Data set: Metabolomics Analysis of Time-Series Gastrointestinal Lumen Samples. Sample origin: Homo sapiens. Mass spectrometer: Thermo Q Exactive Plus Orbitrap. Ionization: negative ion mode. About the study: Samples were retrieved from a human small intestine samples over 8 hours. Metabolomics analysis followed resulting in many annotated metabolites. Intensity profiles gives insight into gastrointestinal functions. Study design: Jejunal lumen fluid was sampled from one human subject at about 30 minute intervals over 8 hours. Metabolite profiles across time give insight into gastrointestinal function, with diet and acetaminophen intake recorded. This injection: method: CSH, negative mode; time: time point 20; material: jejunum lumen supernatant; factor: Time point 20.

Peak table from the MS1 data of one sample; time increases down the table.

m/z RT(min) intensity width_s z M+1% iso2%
264.0156 8.19 6.6e4 2 - - -
213.0145 8.19 6.3e4 37 - - -
212.9262 8.20 2.7e5 5 - - -
316.9835 8.20 6.4e4 16 - - -
148.1116 8.20 1.9e5 2 - - -
262.0201 8.22 2.3e5 10 - - -
683.5818 8.22 1.9e5 2 - - -
282.2510 8.22 1.3e5 2 - - -
137.0260 8.23 2.0e5 13 - - -
171.1377 8.24 2.0e5 4 - - -
118.9680 8.24 1.2e5 7 - - -
297.1521 8.24 6.8e4 5 - - -
420.3217 8.24 6.3e4 18 - - -
224.0220 8.24 6.5e4 8 - - -
211.0661 8.24 6.2e4 3 - - -
398.9859 8.25 1.2e5 3 - - -
212.1104 8.25 1.1e5 5 - - -
214.0649 8.26 1.4e5 3 - - -
482.3323 8.26 1.3e5 5 - - -
777.5903 8.26 6.7e4 4 - - -
135.0344 8.27 2.2e5 4 - - -
215.0808 8.27 6.6e4 7 - - -
142.0395 8.27 9.0e4 10 - - -
508.3480 8.27 6.3e4 3 - - -
212.0450 8.28 1.8e5 5 - - -
215.0087 8.28 1.6e5 9 - - -
316.9835 8.29 1.3e5 3 - - -
194.9874 8.29 6.3e4 11 - - -
239.0948 8.30 1.2e5 2 - - -
418.9661 8.30 6.3e4 17 - - -
141.0088 8.30 1.6e5 22 - - -
352.9768 8.30 1.2e5 2 - - -
227.2007 8.30 1.2e5 3 - - -
394.2864 8.30 1.1e5 5 - - -
135.0343 8.31 2.6e5 4 - - -
141.0217 8.31 1.4e5 3 - - -
445.3527 8.31 6.7e4 2 - - -
212.0994 8.32 2.1e5 2 - - -
310.9012 8.32 1.9e5 16 - - -
246.9801 8.32 1.1e5 3 - - -
325.1832 8.33 1.8e5 11 - - -
383.1738 8.33 9.8e4 5 - - -
215.0810 8.34 1.2e5 6 - - -
116.0238 8.34 6.6e4 70 - - -
746.6422 8.36 1.1e5 2 - - -
684.6049 8.37 2.1e5 4 1 69 22
135.0343 8.37 2.0e5 2 - - -
141.0465 8.37 1.9e5 8 - - -
708.6499 8.37 1.7e5 3 - - -
233.9231 8.37 1.6e5 6 - - -
212.0481 8.38 1.8e5 8 - - -
352.9768 8.38 6.8e4 9 - - -
140.9859 8.40 1.9e5 6 - - -
450.3137 8.40 6.2e4 10 - - -
212.9264 8.41 3.2e5 4 - - -
211.2263 8.41 2.9e5 4 - - -
270.9743 8.42 1.0e5 6 - - -
137.0260 8.43 2.4e5 12 - - -
176.9480 8.43 1.4e5 3 - - -
256.0819 8.43 1.2e5 2 - - -
262.9263 8.43 1.1e5 7 - - -
129.0905 8.43 6.7e4 22 - - -
334.1056 8.43 6.7e4 12 - - -
174.9910 8.43 6.2e4 5 - - -
135.0344 8.44 2.4e5 6 - - -
412.9167 8.44 1.3e5 2 - - -
322.9475 8.45 1.3e5 9 - - -
212.0994 8.45 1.9e5 4 - - -
213.0223 8.45 1.4e5 4 - - -
140.9840 8.46 2.1e5 6 - - -
577.4129 8.46 1.5e5 2 - - -
777.5907 8.46 1.2e5 9 - - -
286.1105 8.46 1.2e5 7 - - -
508.3480 8.46 1.1e5 4 - - -
820.6403 8.46 7.0e4 8 - - -
388.0287 8.46 6.6e4 7 - - -
522.9506 8.46 6.5e4 5 - - -
396.9294 8.47 2.1e5 28 - - -
143.9899 8.47 6.7e4 7 - - -
483.3265 8.48 1.2e5 4 - - -
394.2867 8.48 1.2e5 11 - - -
492.3603 8.48 1.6e5 5 - - -
348.9646 8.48 6.5e4 13 - - -
173.9561 8.50 2.3e5 10 - - -
370.8673 8.50 1.2e5 4 - - -
374.8933 8.50 1.2e5 7 - - -
211.0661 8.52 6.9e4 5 - - -
316.1031 8.53 1.9e5 8 - - -
141.0225 8.53 1.6e5 3 - - -
414.8852 8.53 1.4e5 4 - - -
398.9854 8.53 1.3e5 3 - - -
215.0810 8.53 1.1e5 10 - - -
294.1785 8.53 6.9e4 2 - - -
445.3529 8.53 6.7e4 6 - - -
141.0452 8.54 2.0e5 19 - - -
118.9679 8.54 1.5e5 2 - - -
213.1332 8.54 1.5e5 23 - - -
288.9078 8.54 1.3e5 4 - - -
218.9625 8.54 6.5e4 2 - - -
239.0949 8.54 6.3e4 6 - - -
213.0144 8.54 1.2e5 4 - - -
143.1062 8.55 3.8e5 39 - - -
232.9782 8.55 1.7e5 6 - - -
297.9967 8.55 1.3e5 4 - - -
213.0217 8.56 1.5e5 7 - - -
686.6207 8.56 7.2e4 2 - - -
345.0146 8.56 1.6e5 3 - - -
316.9833 8.56 1.6e5 3 - - -
500.9147 8.56 6.2e4 2 - - -
135.0343 8.57 2.4e5 4 - - -
297.1520 8.57 7.3e4 6 - - -
174.9909 8.59 6.4e4 4 - - -
213.1357 8.59 1.4e5 4 - - -
188.9703 8.59 1.3e5 8 - - -
146.9643 8.59 1.2e5 3 - - -
373.0454 8.59 1.2e5 2 - - -
777.5906 8.59 1.2e5 3 - - -
404.9505 8.59 7.1e4 15 - - -
137.0260 8.60 2.4e5 4 - - -
284.2667 8.60 1.9e5 5 - - -
262.9264 8.60 7.2e4 6 - - -
359.1522 8.61 1.2e5 9 - - -
379.2673 8.61 6.8e4 21 - - -
465.3247 8.61 6.8e4 12 - - -
405.3025 8.62 6.3e4 4 - - -
352.9768 8.63 1.1e5 25 - - -
212.9268 8.63 2.8e5 2 - - -
211.2259 8.63 2.4e5 2 - - -
298.1290 8.63 2.2e5 7 - - -
434.9792 8.64 1.3e5 4 - - -
263.0119 8.64 7.2e4 8 - - -
141.0219 8.65 1.6e5 7 - - -
508.9350 8.66 1.1e5 14 - - -
116.0239 8.66 6.2e4 7 - - -
352.9281 8.66 6.2e4 3 - - -
286.9110 8.67 2.1e5 19 - - -
591.6077 8.67 1.3e5 2 - - -
420.3217 8.67 1.1e5 4 - - -
215.0813 8.67 1.0e5 5 - - -
212.0452 8.67 6.4e4 3 - - -
619.4599 8.67 2.2e5 14 - - -
235.9785 8.67 6.4e4 4 - - -
174.9909 8.67 6.3e4 8 - - -
508.3478 8.68 7.0e4 9 - - -
269.2479 8.68 6.9e4 31 - - -
507.3727 8.68 1.6e5 4 - - -
154.9947 8.68 7.2e4 23 - - -
129.0906 8.68 6.7e4 14 - - -
141.0088 8.69 1.9e5 22 - - -
412.9165 8.70 1.4e5 5 - - -
297.9966 8.70 1.1e5 3 - - -
157.0105 8.70 6.7e4 10 - - -
620.4621 8.71 1.3e5 6 - - -
226.0536 8.71 6.8e4 4 - - -
155.9999 8.71 6.4e4 3 - - -
363.2562 8.71 6.2e4 6 - - -
159.9774 8.71 7.3e4 12 - - -
213.1359 8.72 1.6e5 7 - - -
262.9264 8.72 1.3e5 2 - - -
373.0458 8.72 1.1e5 8 - - -
292.9452 8.73 7.3e4 8 - - -
239.0948 8.73 6.7e4 12 - - -
300.0084 8.74 6.9e4 3 - - -
280.9774 8.76 6.5e4 7 - - -
270.9744 8.76 1.1e5 3 - - -
218.9625 8.76 6.3e4 7 - - -
138.0181 8.76 6.2e4 11 - - -
212.0550 8.78 4.6e5 31 - - -
212.0960 8.78 2.5e5 25 - - -
135.0339 8.78 2.5e5 3 - - -
248.9962 8.78 1.2e5 10 - - -
143.0196 8.79 3.2e5 32 - - -
220.9948 8.79 1.8e5 15 - - -
482.9849 8.79 6.4e4 5 - - -
212.0517 8.79 2.2e5 13 - - -
141.0217 8.79 1.6e5 6 - - -
212.0993 8.80 1.5e5 7 - - -
135.0344 8.81 2.4e5 8 - - -
300.0084 8.81 6.7e4 3 - - -
140.9848 8.82 2.4e5 15 - - -
494.9195 8.82 6.4e4 8 - - -
220.0189 8.83 1.1e5 13 - - -
171.1376 8.83 1.8e5 4 - - -
159.1012 8.83 1.2e5 3 - - -
227.2007 8.83 1.0e5 25 - - -
427.0171 8.83 6.3e4 13 - - -
486.8990 8.84 1.5e5 4 - - -
231.9778 8.84 6.6e4 6 - - -
316.9839 8.85 9.1e4 6 - - -
141.0217 8.86 1.7e5 3 - - -
226.0897 8.86 1.4e5 3 - - -
470.2669 8.86 6.9e4 9 - - -
119.0235 8.86 6.3e4 15 - - -
262.0201 8.88 2.1e5 23 - - -
620.4629 8.88 7.4e4 4 - - -
264.0155 8.88 6.5e4 5 - - -
310.9011 8.89 1.8e5 7 - - -
212.1027 8.89 1.6e5 3 - - -
420.3218 8.89 7.0e4 15 - - -
213.0146 8.89 6.8e4 11 - - -
138.0181 8.89 6.4e4 4 - - -
135.0343 8.89 2.2e5 2 - - -
370.2430 8.89 1.2e5 3 - - -
447.2169 8.89 7.1e4 3 - - -
156.9894 8.89 6.9e4 5 - - -
316.9225 8.89 6.2e4 4 - - -
224.0222 8.90 1.3e5 8 - - -
212.9266 8.91 2.6e5 5 - - -
211.2261 8.91 2.3e5 5 - - -
118.9679 8.91 1.3e5 5 - - -
478.9318 8.91 6.6e4 2 - - -
139.0055 8.91 3.4e5 13 - - -
140.9846 8.91 2.3e5 4 - - -
492.3608 8.91 1.9e5 8 - - -
213.0196 8.91 1.6e5 21 - - -
482.9845 8.91 7.7e4 3 - - -
334.1057 8.91 7.6e4 9 - - -
482.3318 8.92 1.4e5 3 - - -
409.2433 8.92 1.3e5 4 - - -
219.0060 8.92 1.2e5 3 - - -
215.0811 8.92 9.2e4 12 - - -
388.0285 8.92 7.2e4 3 - - -
426.9321 8.93 2.0e5 6 - - -
412.9168 8.93 6.9e4 8 - - -
239.0949 8.93 6.5e4 9 - - -
141.0450 8.94 2.4e5 6 - - -
212.0518 8.94 2.3e5 4 - - -
141.0088 8.94 2.0e5 4 - - -
278.9379 8.94 7.5e4 13 - - -
215.0670 8.94 7.4e4 4 - - -
235.9786 8.94 7.3e4 21 - - -
463.0108 8.95 1.4e5 3 - - -
450.3133 8.95 7.0e4 14 - - -
256.9562 8.95 6.6e4 16 - - -
140.9859 8.96 1.7e5 2 - - -
213.1358 8.96 1.5e5 9 - - -
163.1114 8.96 2.4e5 7 - - -
141.0468 8.96 1.9e5 3 - - -
500.9146 8.96 1.2e5 7 - - -
292.9452 8.96 6.4e4 8 - - -
155.9455 8.97 1.6e5 12 - - -
215.0813 8.97 1.2e5 2 - - -
494.9195 8.97 6.4e4 10 - - -
135.0342 8.99 2.4e5 7 - - -
140.9842 8.99 2.4e5 6 - - -
382.9143 8.99 1.4e5 5 - - -
218.9624 8.99 1.2e5 4 - - -
143.9899 8.99 6.4e4 10 - - -
508.9352 9.00 1.2e5 8 - - -
274.9708 9.00 7.3e4 4 - - -
159.1012 9.00 6.6e4 11 - - -
387.0613 9.00 6.6e4 14 - - -
413.0017 9.00 1.5e5 2 - - -
332.9946 9.00 1.3e5 5 - - -
414.8860 9.00 1.3e5 6 - - -
146.9644 9.00 7.2e4 21 - - -
215.0813 9.00 6.7e4 7 - - -
245.0672 9.00 6.5e4 4 - - -
212.0960 9.01 2.2e5 8 - - -
463.0111 9.01 1.5e5 3 - - -
132.0551 9.01 6.8e4 6 - - -
373.0457 9.02 6.9e4 10 - - -
337.2350 9.02 6.2e4 4 - - -
139.0055 9.03 3.8e5 21 - - -
394.2618 9.03 1.7e5 3 - - -
232.9782 9.03 1.6e5 6 - - -
300.9112 9.03 1.4e5 15 - - -
212.0434 9.03 1.3e5 9 - - -
226.0535 9.03 7.7e4 9 - - -
141.0227 9.03 1.7e5 4 - - -
465.3246 9.03 1.5e5 3 - - -
121.0279 9.04 1.6e5 10 - - -
470.2669 9.04 6.7e4 11 - - -
137.0260 9.05 2.5e5 12 - - -
464.9165 9.05 6.6e4 12 - - -
212.1094 9.05 1.4e5 5 - - -
344.1344 9.06 2.1e5 6 - - -
246.9801 9.06 9.4e4 7 - - -
212.0517 9.07 2.0e5 4 - - -
362.9808 9.07 7.8e4 10 - - -
297.1521 9.08 1.0e5 8 - - -
269.2479 9.08 6.9e4 11 - - -
256.2353 9.08 2.3e5 9 - - -
212.0478 9.08 1.6e5 3 - - -
248.9962 9.08 1.4e5 15 - - -
239.0949 9.09 6.9e4 11 - - -
141.0213 9.10 1.6e5 4 - - -
522.9995 9.10 1.3e5 2 - - -
322.8932 9.10 6.4e4 7 - - -
482.9845 9.11 1.3e5 3 - - -
212.9264 9.11 2.6e5 7 - - -
284.2668 9.11 1.7e5 5 - - -
352.9282 9.11 6.5e4 12 - - -
141.0220 9.12 1.9e5 2 - - -
220.0190 9.14 1.1e5 29 - - -
141.0089 9.14 2.2e5 18 - - -
483.3264 9.14 1.5e5 7 - - -
314.9268 9.15 3.7e5 190 - - -
194.9874 9.15 1.4e5 6 - - -
500.9142 9.15 6.5e4 3 - - -
212.0516 9.16 2.1e5 5 - - -
235.9786 9.16 6.7e4 2 - - -
714.6522 9.16 6.6e4 3 - - -
242.9844 9.16 6.4e4 12 - - -
141.0458 9.16 2.5e5 11 - - -
240.9445 9.16 1.7e5 5 - - -
286.1108 9.16 1.4e5 4 - - -
373.0460 9.16 7.9e4 6 - - -
129.0542 9.16 6.6e4 5 - - -
233.9230 9.17 1.6e5 4 - - -
379.2675 9.17 1.4e5 17 - - -
777.5912 9.17 1.4e5 3 - - -
482.3319 9.17 1.3e5 9 - - -
292.9452 9.17 1.1e5 4 - - -
262.9755 9.17 7.2e4 4 - - -
213.1336 9.18 1.5e5 10 - - -
135.0344 9.19 2.2e5 7 - - -
224.0222 9.19 1.4e5 4 - - -
238.9679 9.19 9.9e4 4 - - -
219.0059 9.20 7.0e4 10 - - -
140.9841 9.21 2.5e5 6 - - -
215.0811 9.21 1.1e5 9 - - -
450.3137 9.21 7.1e4 5 - - -
141.0517 9.21 2.8e5 26 - - -
316.9834 9.21 1.4e5 3 - - -
226.0534 9.23 1.1e5 9 - - -
494.9193 9.23 7.3e4 15 - - -
297.9966 9.23 6.9e4 12 - - -
157.0104 9.23 6.7e4 4 - - -
322.9475 9.24 1.4e5 6 - - -
192.9572 9.24 1.4e5 3 - - -
374.0130 9.24 1.1e5 6 - - -
232.9644 9.24 9.3e4 2 - - -
116.9270 9.24 1.3e5 4 - - -
387.0616 9.24 7.3e4 11 - - -
455.2489 9.24 6.8e4 2 - - -
347.0103 9.24 6.2e4 3 - - -
141.0088 9.25 2.0e5 3 - - -
336.9088 9.25 1.7e5 4 - - -
239.0948 9.25 1.2e5 3 - - -
248.9962 9.26 1.5e5 5 - - -
185.0457 9.26 6.5e4 6 - - -
337.2352 9.26 6.2e4 3 - - -
140.9850 9.27 2.6e5 6 - - -
388.0284 9.27 1.2e5 8 - - -
445.3524 9.27 6.5e4 14 - - -
137.0259 9.28 2.4e5 4 - - -
141.0220 9.28 2.2e5 2 - - -
316.9773 9.28 6.5e4 4 - - -
322.8929 9.30 6.9e4 12 - - -
212.0516 9.32 3.0e5 5 - - -
292.0100 9.32 1.1e5 10 - - -
212.9264 9.33 2.9e5 5 - - -
211.2261 9.33 2.6e5 5 - - -
176.9823 9.33 2.5e5 3 - - -
298.1291 9.33 2.5e5 7 - - -
141.0453 9.33 2.4e5 4 - - -
370.8674 9.33 1.3e5 11 - - -
269.2480 9.33 7.5e4 20 - - -
262.9754 9.33 7.0e4 7 - - -
297.1521 9.33 6.8e4 13 - - -
174.9909 9.34 6.6e4 7 - - -
478.9322 9.34 6.5e4 7 - - -
316.1031 9.34 2.3e5 12 - - -
213.1353 9.34 1.6e5 8 - - -
218.9624 9.34 1.4e5 7 - - -
262.9264 9.34 1.3e5 17 - - -
314.9678 9.34 7.5e4 3 - - -
143.9899 9.35 7.4e4 22 - - -
507.3724 9.36 1.8e5 2 - - -
383.1736 9.37 1.6e5 6 - - -
359.1523 9.37 1.5e5 2 - - -
412.9165 9.37 1.5e5 2 - - -
470.2666 9.37 1.2e5 10 - - -
212.0472 9.37 1.5e5 9 - - -
269.0875 9.37 1.4e5 5 - - -
370.2433 9.37 1.3e5 3 - - -
143.0697 9.37 1.3e5 3 - - -
245.0669 9.37 6.6e4 4 - - -
274.9707 9.38 1.1e5 3 - - -
212.0425 9.38 8.6e4 11 - - -
125.0416 9.38 6.8e4 6 - - -
464.9166 9.38 6.5e4 5 - - -
341.1264 9.38 6.2e4 9 - - -
140.9844 9.39 2.6e5 8 - - -
213.0207 9.39 1.5e5 6 - - -
337.2352 9.39 7.4e4 8 - - -
127.0361 9.39 7.1e4 2 - - -
292.8905 9.39 2.0e5 3 - - -
404.9504 9.39 7.9e4 29 - - -
138.0181 9.39 6.9e4 28 - - -
115.9191 9.40 1.4e5 7 - - -
482.9840 9.40 1.3e5 4 - - -
166.9822 9.40 6.5e4 15 - - -
212.0959 9.42 2.4e5 13 - - -
274.1804 9.42 7.4e4 8 - - -
463.0109 9.42 2.1e5 6 - - -
448.9951 9.42 2.0e5 3 - - -
232.9782 9.42 1.9e5 8 - - -
332.9944 9.42 1.3e5 7 - - -
